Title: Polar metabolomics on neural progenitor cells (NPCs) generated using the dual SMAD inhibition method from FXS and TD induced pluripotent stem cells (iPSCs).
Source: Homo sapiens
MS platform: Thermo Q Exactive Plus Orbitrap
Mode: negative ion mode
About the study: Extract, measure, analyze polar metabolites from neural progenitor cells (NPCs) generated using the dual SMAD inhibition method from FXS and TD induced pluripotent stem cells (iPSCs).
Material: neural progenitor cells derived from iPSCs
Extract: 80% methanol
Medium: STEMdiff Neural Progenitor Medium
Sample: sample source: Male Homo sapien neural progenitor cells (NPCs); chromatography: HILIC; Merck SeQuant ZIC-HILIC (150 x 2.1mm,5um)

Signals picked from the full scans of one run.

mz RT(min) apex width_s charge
91.029 4.86 3.8e6 26 -
134.035 4.86 2.2e6 26 -
123.055 4.86 1.7e6 26 -
89.023 4.93 5.6e6 10 -
160.060 5.03 3.0e6 19 -
89.023 5.05 1.3e8 6 -
106.040 5.05 3.0e7 27 1
105.044 5.05 2.6e6 6 1
120.055 5.05 2.5e6 11 1
134.035 5.05 2.3e6 10 -
123.055 5.05 1.7e6 7 1
89.023 5.12 3.1e8 7 -
120.055 5.15 2.6e6 7 1
118.040 5.15 2.6e6 41 -
130.086 5.15 1.7e6 4 -
187.041 5.17 3.3e7 11 1
107.035 5.17 1.2e7 58 -
186.045 5.17 8.4e6 11 1
83.024 5.17 7.8e6 4 -
132.056 5.17 7.1e6 41 -
93.033 5.17 2.5e6 183 -
123.055 5.17 1.8e6 11 -
87.007 5.17 1.5e6 20 -
288.986 5.17 1.3e6 14 -
89.023 5.19 3.3e8 9 1
146.045 5.19 3.0e6 9 1
270.976 5.19 1.5e6 14 -
172.957 5.22 1.2e6 37 -
123.044 5.24 2.3e6 34 -
83.024 5.26 7.7e6 7 -
94.979 5.26 6.3e6 106 -
130.086 5.29 9.1e6 14 1
121.028 5.29 1.8e6 11 -
89.026 5.29 1.3e6 17 -
134.035 5.34 2.1e6 6 -
81.044 5.34 1.7e6 16 -
89.023 5.41 6.7e7 7 -
217.083 5.41 4.6e6 13 1
196.072 5.41 2.5e6 11 1
82.028 5.43 2.7e6 14 -
105.044 5.43 1.8e6 6 -
108.019 5.43 1.2e6 41 -
83.024 5.45 6.8e6 11 -
131.035 5.45 3.0e6 23 -
434.172 5.46 1.6e6 13 -
128.034 5.48 2.0e7 6 -
148.051 5.48 3.0e6 40 -
92.024 5.48 2.7e6 7 -
81.044 5.48 2.0e6 4 -
455.182 5.50 5.7e6 13 -
107.035 5.50 5.3e6 6 -
122.035 5.52 2.7e6 30 -
79.954 5.52 1.7e6 8 -
237.054 5.55 1.2e6 4 -
240.090 5.55 2.0e6 14 -
79.955 5.57 2.7e6 11 -
92.024 5.57 2.1e6 7 -
475.190 5.58 4.3e7 14 1
237.091 5.59 4.8e8 15 1
128.034 5.59 4.2e7 10 1
238.089 5.59 2.4e6 15 -
122.975 5.59 1.8e6 18 -
259.073 5.60 1.5e6 46 1
93.033 5.62 2.4e6 11 -
237.079 5.62 3.6e6 12 -
235.076 5.64 1.6e6 7 1
106.040 5.67 3.2e7 24 1
91.029 5.69 5.6e6 55 1
131.035 5.69 3.2e6 6 1
92.024 5.69 3.0e6 18 -
134.035 5.69 2.9e6 21 -
123.055 5.69 2.3e6 27 -
82.040 5.69 1.9e6 31 -
93.008 5.69 1.4e6 11 -
138.066 5.69 1.1e6 30 -
107.035 5.71 1.3e7 11 -
121.028 5.71 1.6e6 4 -
427.103 5.74 2.7e6 28 -
93.033 5.74 2.5e6 111 -
89.023 5.76 2.5e7 14 -
429.119 5.78 5.2e6 11 1
497.173 5.81 4.5e6 32 1
144.029 5.83 1.3e6 13 -
411.057 5.83 1.1e6 20 1
338.073 5.90 2.1e6 14 1
116.034 5.90 2.0e6 11 1
106.040 5.92 2.4e7 6 -
146.045 5.92 2.3e7 14 1
98.023 5.92 1.7e6 35 -
74.023 5.92 1.1e6 97 -
124.990 5.97 1.2e6 14 -
189.040 6.00 1.7e6 13 1
89.023 6.09 1.7e7 10 -
106.040 6.11 3.3e7 13 -
107.035 6.11 1.4e7 58 -
109.039 6.11 8.9e6 111 -
83.024 6.11 8.2e6 11 -
132.056 6.11 7.1e6 107 -
145.051 6.11 6.8e6 26 1
148.051 6.11 3.4e6 94 -
131.035 6.11 3.3e6 23 -
134.035 6.11 3.1e6 24 1
82.028 6.11 3.0e6 108 -
92.024 6.11 3.0e6 20 -
122.035 6.11 2.9e6 19 1
120.055 6.11 2.8e6 87 -
121.051 6.11 2.6e6 88 -
105.045 6.11 2.6e6 11 1
130.040 6.11 2.6e6 94 1
133.051 6.11 2.3e6 94 1
124.050 6.11 1.9e6 96 -
147.067 6.11 1.7e6 87 -
110.035 6.11 1.6e6 58 -
95.024 6.11 1.5e6 41 -
108.019 6.11 1.4e6 24 -
138.066 6.11 1.2e6 24 -
198.078 6.11 1.2e6 24 1
187.062 6.11 1.2e6 23 -
108.995 6.16 1.3e6 13 -
106.040 6.28 2.8e7 6 -
91.029 6.31 5.0e6 16 -
163.062 6.31 3.0e6 23 1
136.050 6.31 3.0e6 24 -
157.051 6.31 2.8e6 24 1
171.067 6.31 2.6e6 93 1
105.045 6.31 2.5e6 13 -
81.044 6.31 2.3e6 48 -
159.067 6.31 2.2e6 94 -
186.078 6.31 2.1e6 87 1
107.024 6.31 1.9e6 26 -
175.062 6.31 1.8e6 24 -
162.066 6.31 1.6e6 87 -
189.077 6.31 1.6e6 23 -
99.019 6.31 1.5e6 61 -
177.077 6.31 1.4e6 14 -
149.046 6.31 1.4e6 24 -
138.066 6.31 1.3e6 73 -
172.062 6.31 1.3e6 23 -
144.056 6.31 1.2e6 86 -
173.082 6.31 1.1e6 24 -
173.046 6.31 1.1e6 23 -
89.023 6.33 1.4e7 7 -
191.019 6.35 8.4e6 17 1
129.018 6.35 8.0e6 21 -
116.070 6.43 5.4e6 14 1
89.023 6.45 1.4e7 16 -
91.029 6.50 4.3e6 11 -
76.969 6.57 1.2e6 110 -
118.040 6.59 2.6e6 87 -
105.045 6.59 2.3e6 61 -
90.008 6.59 1.4e6 30 -
81.044 6.62 1.8e6 61 -
114.055 6.66 1.5e7 13 1
94.979 6.66 7.6e6 113 -
89.023 6.69 1.2e7 16 -
202.048 6.73 1.2e6 16 -
180.066 6.76 6.8e6 13 1
106.040 6.78 2.7e7 6 -
92.024 6.80 2.6e6 90 1
91.029 6.90 3.3e6 6 -
135.029 6.95 6.0e6 6 -
172.957 6.95 1.5e6 73 -
89.023 6.99 1.1e7 21 -
106.040 7.04 2.4e7 21 -
91.029 7.04 3.1e6 7 -
91.029 7.16 3.6e6 7 -
111.019 7.16 1.7e6 19 -
135.029 7.18 2.7e7 14 1
287.052 7.18 2.2e6 13 1
323.079 7.18 1.7e6 11 1
327.057 7.18 1.6e6 14 1
91.029 7.25 4.0e6 4 -
106.040 7.28 2.8e7 9 -
107.035 7.28 1.1e7 16 -
89.023 7.30 8.1e6 7 -
211.001 7.33 1.1e6 10 -
270.946 7.35 1.6e6 7 1
245.043 7.35 7.3e6 10 1
106.040 7.40 2.5e7 10 -
165.040 7.40 4.1e6 19 1
91.029 7.40 3.1e6 11 -
325.095 7.40 2.6e6 6 1
163.024 7.40 2.1e6 9 -
80.915 7.40 1.1e6 14 -
135.029 7.42 3.7e7 7 1
129.018 7.42 4.5e6 13 -
181.071 7.45 7.6e6 13 1
239.003 7.45 1.7e6 7 -
217.048 7.47 3.0e7 13 1
285.046 7.47 1.4e7 9 1
208.934 7.47 7.2e6 23 -
210.931 7.47 3.2e6 23 -
363.023 7.47 2.4e6 7 1
284.049 7.47 3.3e6 7 -
286.912 7.47 2.3e6 20 -
207.068 7.49 1.5e6 13 -
89.023 7.52 1.4e7 13 -
92.927 7.52 8.7e6 20 -
128.891 7.52 7.7e6 19 1
94.924 7.52 6.5e6 20 -
91.029 7.52 1.9e6 4 -
96.921 7.52 1.1e6 20 -
130.888 7.54 9.3e6 10 1
314.906 7.54 1.5e6 17 -
276.932 7.55 1.1e6 17 -
330.919 7.56 2.8e6 17 1
312.909 7.57 2.7e6 17 -
258.921 7.57 1.7e6 16 -
145.013 7.59 2.8e6 26 1
252.941 7.59 1.5e6 13 -
245.125 7.59 1.2e6 13 -
83.024 7.61 4.2e6 13 -
198.954 7.61 3.6e6 14 -
290.088 7.62 1.6e6 10 1
176.056 7.66 2.8e7 10 1
158.045 7.66 8.3e6 10 1
98.965 7.66 5.5e6 23 -
90.026 7.66 1.1e6 28 -
96.968 7.68 1.6e7 20 -
130.888 7.68 8.1e6 9 -
78.958 7.68 1.1e6 19 -
89.023 7.71 2.2e7 4 -
111.007 7.71 3.3e6 27 -
232.924 7.71 2.0e6 20 -
378.098 7.71 1.4e6 6 1
215.032 7.73 1.3e8 9 1
308.099 7.73 9.8e6 6 1
118.050 7.73 9.0e6 16 1
319.007 7.73 7.8e6 7 1
283.030 7.73 6.4e6 7 1
275.054 7.73 2.7e6 16 1
361.007 7.73 2.4e6 6 1
318.010 7.73 2.2e6 6 -
282.034 7.73 1.4e6 7 -
226.996 7.75 8.4e7 7 1
128.034 7.75 1.1e7 40 -
173.008 7.75 1.1e7 11 1
142.998 7.75 1.0e7 27 1
129.018 7.75 7.6e6 31 -
99.007 7.75 7.0e6 11 1
226.012 7.75 6.3e6 6 1
191.019 7.75 6.0e6 52 1
208.985 7.75 5.8e6 29 1
117.018 7.75 2.8e6 18 -
112.987 7.75 1.9e6 29 -
85.028 7.75 1.6e6 18 -
71.012 7.75 1.4e6 13 -
366.109 7.76 1.3e6 23 -
106.040 7.80 1.6e7 11 -
197.807 7.80 1.1e6 7 -
89.023 7.83 2.6e7 18 -
195.050 7.85 1.8e7 10 1
193.065 7.85 1.1e6 10 -
664.118 7.85 1.4e6 10 1
383.100 7.85 1.3e6 8 1
165.040 7.87 4.8e6 11 1
93.033 7.90 2.3e6 10 -
130.061 7.94 2.9e6 11 1
171.005 7.94 1.2e6 11 -
88.039 7.97 1.0e7 13 1
367.105 7.99 5.1e6 23 1
83.024 8.01 3.8e6 6 -
379.069 8.01 1.7e6 20 1
106.040 8.04 1.9e7 8 -
147.029 8.04 2.8e6 40 1
121.028 8.04 1.9e6 37 -
101.023 8.04 1.4e6 47 -
71.012 8.04 1.4e6 13 -
85.028 8.04 1.1e6 23 -
176.056 8.06 4.7e6 10 1
158.045 8.06 2.7e6 10 1
346.056 8.06 2.2e6 9 1
127.050 8.06 1.9e6 10 -
307.115 8.06 1.7e6 8 1
81.044 8.06 1.5e6 25 -
113.023 8.06 1.4e6 28 -
154.061 8.06 1.2e6 17 -
91.029 8.08 3.2e6 23 -
82.028 8.08 2.3e6 23 -
93.033 8.08 2.2e6 10 -
82.040 8.08 1.2e6 34 -
87.007 8.11 5.3e6 11 -
325.125 8.11 1.1e6 7 1
363.074 8.11 4.0e6 6 1
218.067 8.15 1.6e6 13 1
145.061 8.18 8.1e7 7 -
106.040 8.18 2.9e7 10 -
107.035 8.18 1.1e7 17 -
109.039 8.18 7.3e6 24 1
91.029 8.18 3.7e6 6 -
122.035 8.18 3.1e6 18 -
131.035 8.18 3.0e6 18 -
134.035 8.18 2.6e6 23 -
121.051 8.18 2.6e6 20 -
157.051 8.18 2.4e6 23 -
105.045 8.18 2.3e6 23 1
130.040 8.18 2.3e6 17 -
120.055 8.18 2.1e6 24 -
123.055 8.18 1.6e6 23 -
108.019 8.18 1.4e6 21 -
125.034 8.18 1.3e6 17 -
367.052 8.18 1.2e6 27 1
83.024 8.20 7.0e6 7 -
540.054 8.20 6.4e6 11 1
662.103 8.20 3.5e6 11 -
189.003 8.20 2.1e6 15 -
107.024 8.20 2.0e6 11 -
121.040 8.20 2.0e6 27 -
124.050 8.20 1.6e6 24 -
90.008 8.20 1.3e6 17 -
87.007 8.23 1.2e7 6 1
146.064 8.23 4.6e6 13 -
375.037 8.23 2.7e6 15 1
124.006 8.23 2.5e6 13 -
175.014 8.23 1.4e6 15 -
838.135 8.23 1.4e6 8 1
174.999 8.23 1.4e6 6 -
175.047 8.23 1.2e6 7 -
391.033 8.23 1.4e6 13 -
115.002 8.25 1.6e7 13 -
174.016 8.25 7.5e6 14 -
365.036 8.25 1.4e6 14 1
374.042 8.25 1.2e6 14 -
351.057 8.25 1.6e7 10 1
253.002 8.25 1.1e6 13 -
175.024 8.27 5.7e8 13 1
359.043 8.27 4.1e7 13 1
129.018 8.27 2.8e6 11 -
358.047 8.28 1.0e7 13 -
127.050 8.30 5.4e6 15 -
109.039 8.30 3.9e6 6 -
373.039 8.32 4.4e6 11 -
131.045 8.32 2.5e6 7 1
175.033 8.32 2.3e6 8 -
106.040 8.37 2.1e7 20 -
107.035 8.37 8.9e6 21 -
109.039 8.37 6.4e6 16 -
83.024 8.37 5.9e6 6 1
122.035 8.37 2.5e6 16 -
136.050 8.37 2.1e6 17 -
81.044 8.37 1.6e6 15 -
99.044 8.39 1.3e6 10 -
231.062 8.39 1.2e6 10 -
161.045 8.41 1.6e7 10 1
188.056 8.41 1.3e7 10 1
89.023 8.41 8.5e6 11 -
204.051 8.48 1.5e6 11 1
328.059 8.51 2.3e6 13 -
261.073 8.51 2.1e6 9 1
635.144 8.51 1.9e6 7 1
306.077 8.51 7.4e7 10 1
272.089 8.51 1.1e6 10 1
89.023 8.55 8.2e6 7 -
130.050 8.55 2.5e6 4 -
152.001 8.58 7.1e6 10 1
123.044 8.58 2.6e6 110 -
93.033 8.58 2.4e6 30 -
135.029 8.58 2.3e6 13 -
104.034 8.58 2.3e6 6 -
129.018 8.58 2.0e6 11 -
96.968 8.60 2.7e6 6 -
156.029 8.60 1.2e6 4 -
78.958 8.60 1.1e6 4 -
315.081 8.61 2.1e6 7 1
146.045 8.63 1.2e8 10 1
128.034 8.63 1.7e7 13 1
102.055 8.63 1.1e7 8 1
88.039 8.63 7.5e6 13 -
74.023 8.63 4.6e6 4 1
121.028 8.63 1.9e6 20 -
89.023 8.65 8.2e6 10 -
214.048 8.65 4.5e6 11 -
107.035 8.67 1.1e7 13 -
78.958 8.67 8.4e6 8 -
109.039 8.67 5.2e6 6 -
131.035 8.67 2.5e6 13 -
122.035 8.67 2.4e6 6 -
112.039 8.67 2.3e6 7 -
118.040 8.67 2.1e6 11 -
147.067 8.67 1.1e6 30 -
174.040 8.70 4.0e8 14 1
106.040 8.70 2.4e7 13 -
130.050 8.70 2.0e7 13 1
114.018 8.70 5.7e6 14 1
83.024 8.70 5.3e6 6 -
91.029 8.70 3.2e6 14 -
156.029 8.70 3.2e6 11 1
132.029 8.70 2.9e6 6 -
82.028 8.70 2.1e6 18 -
136.050 8.70 1.9e6 30 -
175.037 8.70 1.7e6 13 -
98.023 8.70 1.4e6 67 -
108.019 8.70 1.4e6 7 -
93.008 8.70 1.2e6 7 -
93.033 8.72 2.3e6 4 -
96.968 8.74 1.9e7 14 -
83.024 8.74 3.5e6 13 -
95.960 8.74 1.6e6 8 -
168.042 8.74 1.3e6 13 -
182.058 8.77 1.5e7 13 1
